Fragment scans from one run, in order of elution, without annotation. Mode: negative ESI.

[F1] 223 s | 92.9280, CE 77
strong (>30%): 92.9281
weak (<5%): 43.9010 63.9689

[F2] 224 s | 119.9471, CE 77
strong (>30%): 61.9884
medium (5-30%): 79.9574 119.9471
weak (<5%): 45.9935

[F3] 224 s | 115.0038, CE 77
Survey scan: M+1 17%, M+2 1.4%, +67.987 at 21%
strong (>30%): 71.0139 115.0038
medium (5-30%): 41.0033 44.9982 43.0190 68.9959
weak (<5%): 87.0088 43.0100 71.0504 42.0067

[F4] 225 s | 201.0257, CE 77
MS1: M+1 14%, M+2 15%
strong (>30%): 59.0139
medium (5-30%): 201.0256 61.9884 157.0359
weak (<5%): 135.9454 159.0151

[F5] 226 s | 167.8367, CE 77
strong (>30%): 134.8655 132.8680
medium (5-30%): 134.0473
weak (<5%): 126.0929 103.0075

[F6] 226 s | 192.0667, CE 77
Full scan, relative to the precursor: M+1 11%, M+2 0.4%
strong (>30%): 74.0248
weak (<5%): 192.0667

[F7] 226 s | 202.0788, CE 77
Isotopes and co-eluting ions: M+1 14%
strong (>30%): 59.0139
medium (5-30%): 61.9884 159.0332 173.9304 58.9546

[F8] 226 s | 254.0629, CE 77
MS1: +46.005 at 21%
strong (>30%): 61.9884 80.9651
medium (5-30%): 219.8453 163.0066 237.0784 154.9474 194.9275 210.2180 225.0780 57.9756

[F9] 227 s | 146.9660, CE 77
strong (>30%): 61.9884
weak (<5%): 45.9935

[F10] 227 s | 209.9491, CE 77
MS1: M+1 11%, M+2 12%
strong (>30%): 61.9884
medium (5-30%): 209.9491

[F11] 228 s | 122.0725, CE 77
strong (>30%): 61.0206 61.9884 79.9574 122.0726 94.9809
medium (5-30%): 43.0101
weak (<5%): 45.9935 41.9986 94.0299 44.0477

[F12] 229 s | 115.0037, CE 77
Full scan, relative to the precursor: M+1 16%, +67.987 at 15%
strong (>30%): 71.0139 115.0038
medium (5-30%): 41.0033 44.9982 43.0189
weak (<5%): 87.0088 59.0139 43.0100 68.9958 71.0503

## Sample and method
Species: Mus musculus
Mass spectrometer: Thermo orbitrap exploris 240
Material: differentiated brown adipocytes
Genotype: control (empty vector)
Treatment: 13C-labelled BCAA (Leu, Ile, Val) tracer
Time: 2 h
Sample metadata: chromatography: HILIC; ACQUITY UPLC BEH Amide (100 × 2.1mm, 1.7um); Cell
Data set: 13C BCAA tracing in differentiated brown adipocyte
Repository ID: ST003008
